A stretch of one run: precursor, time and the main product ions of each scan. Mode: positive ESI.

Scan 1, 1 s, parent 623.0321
{623.032 1.00 | 558.015 0.31 | 541.005 0.11 | 540.003 0.89 | 478.981 0.04 | 477.984 0.34 | 475.987 0.19 | 457.978 0.06 | 455.982 0.19 | 415.964 0.12 | 413.968 0.13 | 395.956 0.05 | 393.961 0.19 | 353.944 0.04 | 351.948 0.08 | 331.940 0.10 | 289.926 0.05 | 125.954 0.04}

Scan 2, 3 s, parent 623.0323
{623.032 1.00 | 558.014 0.31 | 541.005 0.11 | 540.003 0.89 | 478.985 0.04 | 477.984 0.36 | 475.988 0.20 | 457.976 0.05 | 455.980 0.17 | 415.964 0.12 | 413.967 0.12 | 393.961 0.18 | 353.943 0.04 | 351.947 0.09 | 333.936 0.04 | 331.940 0.09 | 291.922 0.04 | 289.925 0.05}

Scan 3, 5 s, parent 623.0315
{623.032 1.00 | 558.014 0.29 | 541.006 0.10 | 540.003 0.85 | 494.000 0.03 | 477.984 0.30 | 475.987 0.18 | 457.976 0.05 | 455.981 0.16 | 415.964 0.10 | 413.969 0.11 | 393.960 0.16 | 353.943 0.04 | 351.947 0.07 | 331.939 0.08 | 289.927 0.06}

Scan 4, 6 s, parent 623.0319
{623.032 1.00 | 558.014 0.28 | 541.005 0.11 | 540.003 0.84 | 478.982 0.04 | 477.984 0.33 | 475.988 0.17 | 457.976 0.05 | 455.981 0.16 | 415.964 0.11 | 413.967 0.12 | 393.961 0.17 | 353.944 0.04 | 351.948 0.07 | 331.939 0.09 | 289.926 0.05}

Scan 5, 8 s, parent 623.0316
{623.032 1.00 | 559.018 0.05 | 558.014 0.27 | 541.007 0.10 | 540.003 0.92 | 477.983 0.34 | 475.988 0.18 | 457.976 0.06 | 455.981 0.17 | 415.964 0.13 | 413.967 0.12 | 393.961 0.19 | 351.946 0.06 | 331.939 0.09 | 289.926 0.05 | 287.931 0.04}

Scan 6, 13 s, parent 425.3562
{401.180 0.11 | 392.945 0.11 | 390.941 0.14 | 375.931 0.15 | 374.933 0.31 | 373.930 0.17 | 372.929 0.36 | 356.919 0.08 | 354.920 0.15 | 346.968 0.15 | 336.907 0.10 | 334.949 0.13 | 333.955 0.11 | 332.951 0.08 | 290.969 0.09 | 278.959 0.22 | 277.957 0.18 | 276.956 0.24 | 260.941 0.11 | 259.946 0.19 | 258.942 0.30 | 248.958 0.09 | 246.992 0.11 | 242.933 0.08 | 240.929 0.15 | 234.973 0.17 | 233.982 0.19 | 232.977 0.59 | 222.916 0.11 | 220.959 0.13 | 219.960 0.37 | 218.959 1.00 | 214.967 0.09 | 200.943 0.10 | 196.954 0.09 | 190.962 0.09}

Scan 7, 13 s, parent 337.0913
{311.190 0.02 | 307.202 0.04 | 306.208 0.02 | 305.201 0.04 | 276.954 0.03 | 254.897 0.03 | 250.952 0.03 | 246.995 0.03 | 242.979 0.04 | 241.980 0.06 | 234.974 0.03 | 232.979 0.06 | 221.961 0.06 | 220.957 0.34 | 219.962 0.28 | 218.959 1.00 | 214.961 0.03 | 213.979 0.03 | 203.006 0.02 | 202.947 0.03 | 201.951 0.03 | 200.948 0.14 | 194.954 0.02 | 192.957 0.07 | 191.961 0.07 | 190.961 0.30 | 184.933 0.03 | 183.933 0.03 | 182.977 0.03 | 182.933 0.08 | 176.982 0.04 | 172.947 0.03 | 164.962 0.03 | 162.963 0.19 | 154.935 0.04 | 152.977 0.08}

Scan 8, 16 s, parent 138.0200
{138.019 1.00 | 124.002 0.13 | 121.050 0.05 | 110.020 0.05 | 99.938 0.04 | 97.008 0.08 | 96.001 0.67 | 95.025 0.05 | 94.022 0.89 | 93.015 0.25 | 80.901 0.04 | 78.994 0.15 | 77.987 0.49}

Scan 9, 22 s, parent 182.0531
{174.953 0.05 | 159.935 0.05 | 150.992 0.03 | 149.949 0.03 | 147.009 0.03 | 137.044 0.04 | 136.917 0.06 | 136.040 0.58 | 133.037 0.04 | 131.939 0.08 | 124.011 0.06 | 123.047 0.03 | 123.006 0.48 | 121.017 0.03 | 119.010 0.65 | 118.024 0.07 | 115.940 0.04 | 113.924 0.08 | 109.023 0.05 | 107.009 0.14 | 105.005 0.12 | 97.925 0.07 | 95.005 0.48 | 92.014 0.15 | 91.010 1.00 | 90.905 0.04 | 76.991 0.04 | 64.988 0.05}

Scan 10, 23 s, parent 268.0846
{241.046 0.07 | 213.013 0.05 | 151.077 0.04 | 138.014 0.07 | 137.010 0.95 | 136.027 1.00 | 123.043 0.10 | 109.024 0.05 | 80.998 0.05}

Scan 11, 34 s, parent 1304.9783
{1304.978 0.11 | 726.975 0.06 | 724.987 0.12 | 711.950 0.05 | 704.959 0.08 | 703.963 0.39 | 702.954 0.13 | 701.964 1.00 | 685.952 0.08 | 683.939 0.08 | 681.957 0.06}

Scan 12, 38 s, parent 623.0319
{623.032 1.00 | 559.018 0.04 | 558.015 0.32 | 541.007 0.11 | 540.003 0.91 | 478.981 0.04 | 477.984 0.32 | 475.988 0.17 | 457.977 0.05 | 455.980 0.17 | 415.963 0.11 | 413.967 0.12 | 395.958 0.04 | 393.960 0.18 | 373.954 0.04 | 353.943 0.05 | 351.947 0.07 | 331.940 0.09 | 289.926 0.06}

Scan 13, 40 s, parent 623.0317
{623.032 1.00 | 558.014 0.29 | 541.004 0.09 | 540.003 0.90 | 478.982 0.04 | 477.983 0.33 | 475.987 0.18 | 457.977 0.04 | 455.980 0.15 | 415.963 0.12 | 413.968 0.13 | 395.955 0.04 | 393.961 0.18 | 353.944 0.04 | 351.948 0.07 | 331.939 0.09 | 291.921 0.03 | 289.926 0.05 | 287.930 0.03}

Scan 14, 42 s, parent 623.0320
{623.032 1.00 | 559.017 0.04 | 558.013 0.31 | 541.005 0.11 | 540.003 0.93 | 478.983 0.04 | 477.984 0.35 | 475.988 0.21 | 457.975 0.05 | 455.981 0.16 | 415.964 0.12 | 413.969 0.13 | 393.960 0.18 | 353.942 0.04 | 351.947 0.07 | 331.940 0.11 | 329.945 0.04 | 289.926 0.06 | 287.930 0.04}

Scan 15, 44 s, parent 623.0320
{623.032 1.00 | 558.014 0.30 | 541.006 0.11 | 540.003 0.89 | 478.983 0.04 | 477.984 0.33 | 475.988 0.19 | 457.976 0.05 | 455.982 0.15 | 415.964 0.11 | 413.968 0.13 | 393.962 0.19 | 353.944 0.04 | 351.947 0.07 | 331.939 0.10 | 290.911 0.04 | 289.927 0.05}

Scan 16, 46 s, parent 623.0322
{623.031 1.00 | 559.017 0.04 | 558.014 0.31 | 541.006 0.10 | 540.003 0.89 | 478.979 0.04 | 477.984 0.37 | 475.987 0.19 | 457.976 0.06 | 455.980 0.18 | 415.963 0.12 | 413.968 0.12 | 395.957 0.04 | 393.961 0.19 | 373.953 0.04 | 353.942 0.04 | 351.947 0.07 | 331.940 0.11 | 329.944 0.04 | 289.926 0.05 | 269.918 0.04}

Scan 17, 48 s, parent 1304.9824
{1304.965 0.11 | 724.986 0.10 | 713.966 0.04 | 711.964 0.05 | 703.967 0.46 | 702.966 0.11 | 701.962 1.00 | 683.946 0.13}

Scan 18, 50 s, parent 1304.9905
{1304.997 0.10 | 726.977 0.10 | 724.974 0.12 | 713.943 0.09 | 711.964 0.16 | 704.970 0.09 | 703.959 0.54 | 702.963 0.20 | 701.965 1.00 | 685.943 0.05 | 683.964 0.07 | 683.936 0.04 | 275.968 0.09}

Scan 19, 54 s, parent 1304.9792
{1304.980 0.06 | 726.980 0.07 | 724.998 0.05 | 713.954 0.09 | 712.973 0.04 | 704.957 0.05 | 703.967 0.38 | 702.974 0.22 | 701.962 1.00 | 685.967 0.04 | 683.954 0.11 | 681.957 0.05 | 622.035 0.04}

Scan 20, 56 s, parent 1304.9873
{1304.984 0.09 | 726.970 0.10 | 724.990 0.13 | 711.961 0.07 | 706.986 0.04 | 704.956 0.08 | 703.963 0.35 | 702.967 0.13 | 701.966 1.00 | 685.952 0.05 | 684.956 0.04 | 683.947 0.04}

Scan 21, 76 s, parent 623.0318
{623.032 1.00 | 559.016 0.04 | 558.014 0.29 | 541.005 0.09 | 540.003 0.89 | 477.983 0.32 | 475.988 0.19 | 457.976 0.05 | 455.981 0.17 | 415.964 0.12 | 413.968 0.12 | 393.961 0.19 | 353.943 0.04 | 351.947 0.07 | 331.939 0.08 | 289.927 0.05 | 287.931 0.04}

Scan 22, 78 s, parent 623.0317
{623.032 1.00 | 558.013 0.29 | 541.005 0.10 | 540.003 0.85 | 478.983 0.04 | 477.983 0.33 | 475.988 0.20 | 457.977 0.06 | 455.980 0.16 | 415.963 0.11 | 413.969 0.12 | 395.958 0.04 | 393.960 0.18 | 351.946 0.07 | 331.940 0.09 | 289.925 0.05}

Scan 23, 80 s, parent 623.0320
{623.032 1.00 | 559.016 0.04 | 558.014 0.30 | 541.006 0.09 | 540.003 0.90 | 478.986 0.04 | 477.983 0.33 | 475.987 0.19 | 457.977 0.06 | 455.980 0.19 | 415.964 0.12 | 413.968 0.12 | 393.961 0.19 | 373.953 0.04 | 353.944 0.04 | 351.947 0.07 | 333.936 0.04 | 331.940 0.10 | 291.922 0.04 | 290.910 0.04 | 289.926 0.06 | 287.930 0.04}

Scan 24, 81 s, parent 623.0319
{623.032 1.00 | 559.017 0.04 | 558.015 0.29 | 541.005 0.10 | 540.003 0.88 | 478.983 0.04 | 477.984 0.36 | 475.988 0.19 | 457.978 0.06 | 455.980 0.17 | 415.963 0.12 | 413.969 0.11 | 395.955 0.04 | 393.960 0.20 | 373.952 0.04 | 353.944 0.04 | 351.948 0.07 | 331.940 0.09 | 329.944 0.04 | 289.926 0.06 | 287.930 0.04 | 269.917 0.04}

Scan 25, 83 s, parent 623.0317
{623.032 1.00 | 559.019 0.04 | 558.014 0.28 | 541.005 0.10 | 540.003 0.88 | 478.983 0.04 | 477.983 0.35 | 475.987 0.21 | 457.978 0.05 | 455.979 0.17 | 415.963 0.11 | 413.968 0.12 | 393.960 0.19 | 373.954 0.04 | 353.943 0.05 | 351.948 0.07 | 333.936 0.04 | 331.940 0.10 | 289.926 0.05}

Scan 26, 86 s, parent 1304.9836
{1304.979 0.07 | 726.972 0.04 | 725.986 0.07 | 724.976 0.08 | 713.957 0.08 | 711.949 0.10 | 704.961 0.10 | 703.960 0.47 | 702.970 0.26 | 701.961 1.00 | 683.960 0.06}

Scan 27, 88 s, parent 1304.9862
{1304.986 0.10 | 724.971 0.07 | 713.959 0.04 | 711.961 0.11 | 704.963 0.04 | 703.965 0.39 | 702.955 0.06 | 701.966 1.00 | 685.960 0.05 | 683.967 0.06 | 683.921 0.04 | 622.028 0.04}

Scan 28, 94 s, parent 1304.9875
{1304.982 0.08 | 724.978 0.10 | 711.967 0.04 | 704.969 0.05 | 703.961 0.32 | 702.973 0.13 | 701.964 1.00 | 683.972 0.04}

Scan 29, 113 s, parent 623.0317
{623.032 1.00 | 559.016 0.04 | 558.015 0.32 | 541.005 0.11 | 540.003 0.92 | 478.984 0.05 | 477.983 0.37 | 475.988 0.22 | 457.978 0.06 | 455.982 0.18 | 415.964 0.12 | 413.968 0.14 | 393.960 0.20 | 353.943 0.05 | 351.948 0.08 | 331.941 0.10 | 329.944 0.04 | 291.921 0.04 | 289.926 0.07}

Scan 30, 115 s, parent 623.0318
{623.032 1.00 | 559.016 0.04 | 558.014 0.31 | 541.005 0.11 | 540.003 0.90 | 478.983 0.05 | 477.984 0.37 | 475.987 0.19 | 457.978 0.06 | 455.980 0.17 | 415.965 0.10 | 413.968 0.13 | 395.956 0.04 | 393.961 0.18 | 353.944 0.04 | 351.948 0.07 | 333.936 0.04 | 331.939 0.10 | 289.927 0.06}

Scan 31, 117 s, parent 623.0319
{623.032 1.00 | 558.015 0.30 | 541.005 0.11 | 540.002 0.86 | 478.982 0.04 | 477.983 0.31 | 475.987 0.19 | 457.977 0.05 | 455.980 0.17 | 415.964 0.10 | 413.968 0.12 | 393.961 0.17 | 353.944 0.04 | 351.948 0.07 | 331.939 0.10 | 329.943 0.04 | 290.911 0.04 | 289.926 0.06 | 287.931 0.04 | 269.918 0.04}

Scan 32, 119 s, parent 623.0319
{623.032 1.00 | 559.019 0.04 | 558.014 0.31 | 541.005 0.11 | 540.003 0.94 | 478.983 0.04 | 477.983 0.35 | 475.988 0.20 | 457.977 0.06 | 455.981 0.17 | 415.964 0.12 | 413.968 0.14 | 393.960 0.18 | 353.943 0.04 | 351.946 0.07 | 333.935 0.04 | 331.940 0.10 | 329.944 0.04 | 291.922 0.04 | 290.910 0.04 | 289.927 0.05}

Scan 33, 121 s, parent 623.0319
{623.032 1.00 | 558.014 0.26 | 541.006 0.10 | 540.002 0.87 | 478.983 0.04 | 477.983 0.34 | 475.987 0.19 | 457.977 0.05 | 455.980 0.14 | 415.964 0.11 | 413.967 0.12 | 393.960 0.17 | 353.942 0.04 | 351.947 0.08 | 331.939 0.09 | 289.926 0.05 | 125.954 0.04}

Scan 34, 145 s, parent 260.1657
{260.168 0.16 | 258.142 0.06 | 252.923 0.05 | 201.090 0.10 | 200.963 0.05 | 191.023 0.06 | 167.043 0.07 | 151.044 0.06 | 144.068 0.17 | 137.062 0.06 | 116.946 0.08 | 99.038 0.13 | 85.986 0.06 | 84.983 1.00 | 71.037 0.06 | 66.093 0.05}

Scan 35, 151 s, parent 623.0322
{623.032 1.00 | 559.019 0.04 | 558.014 0.32 | 541.005 0.11 | 540.002 0.87 | 478.983 0.04 | 477.984 0.35 | 475.988 0.19 | 457.976 0.05 | 455.980 0.18 | 415.964 0.13 | 413.968 0.13 | 393.961 0.21 | 391.966 0.04 | 353.942 0.04 | 351.945 0.08 | 331.940 0.11 | 329.946 0.04 | 291.920 0.04 | 290.910 0.04 | 289.926 0.05 | 287.931 0.04}

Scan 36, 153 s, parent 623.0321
{623.033 1.00 | 559.021 0.04 | 558.015 0.30 | 541.005 0.13 | 540.003 0.92 | 478.982 0.04 | 477.984 0.34 | 475.987 0.20 | 457.977 0.06 | 455.980 0.17 | 415.965 0.12 | 413.968 0.13 | 393.961 0.18 | 373.953 0.04 | 353.942 0.04 | 351.948 0.08 | 331.939 0.10 | 329.945 0.04 | 289.926 0.06 | 125.955 0.04}

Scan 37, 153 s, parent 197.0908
{197.091 0.07 | 180.082 0.08 | 179.077 0.29 | 174.955 0.06 | 173.953 0.06 | 168.946 0.06 | 161.065 0.36 | 150.935 0.17 | 146.040 0.08 | 143.051 0.07 | 138.032 0.06 | 137.062 0.08 | 135.082 0.16 | 134.069 0.13 | 133.066 1.00 | 132.923 0.15 | 131.048 0.08 | 129.033 0.06 | 128.026 0.06 | 123.006 0.07 | 119.022 0.10 | 118.039 0.08 | 115.015 0.05 | 110.032 0.06 | 109.023 0.10 | 107.045 0.47 | 106.030 0.05 | 105.029 0.63 | 105.004 0.12 | 103.013 0.08 | 95.007 0.10 | 93.027 0.26 | 91.010 0.28 | 81.023 0.08 | 79.008 0.06 | 76.992 0.08}

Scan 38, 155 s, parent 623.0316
{623.032 1.00 | 558.014 0.31 | 541.006 0.11 | 540.003 0.88 | 478.985 0.04 | 477.984 0.30 | 475.988 0.18 | 457.976 0.05 | 455.980 0.16 | 415.964 0.12 | 413.968 0.12 | 395.957 0.04 | 393.960 0.19 | 373.952 0.03 | 353.942 0.05 | 351.948 0.08 | 333.934 0.04 | 331.942 0.09 | 289.926 0.05}

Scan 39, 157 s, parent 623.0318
{623.032 1.00 | 559.016 0.04 | 558.013 0.32 | 541.005 0.10 | 540.003 0.98 | 478.982 0.04 | 477.984 0.36 | 475.988 0.21 | 457.975 0.06 | 455.981 0.20 | 415.963 0.13 | 413.968 0.12 | 393.960 0.21 | 353.941 0.04 | 351.947 0.07 | 331.939 0.09 | 329.944 0.04 | 289.927 0.07 | 269.917 0.04}

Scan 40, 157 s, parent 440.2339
{440.236 0.10 | 437.222 0.02 | 422.224 0.07 | 363.146 0.02 | 267.111 0.02 | 258.093 0.02 | 257.154 0.02 | 252.073 0.02 | 249.084 0.02 | 197.053 0.02 | 185.048 0.05 | 184.045 1.00 | 163.083 0.02 | 124.962 0.09 | 122.032 0.02 | 109.061 0.04 | 105.070 0.03 | 104.067 0.19 | 86.052 0.04}

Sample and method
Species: Pseudo-nitzschia multistriata
MS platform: impact HD
This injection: material: cells (endometabolome)
Dataset: Pseudo-nitzschia multistriata
Keywords: Pseudo-nitzschia, Natural Products, Endometabolome, Exometabolome
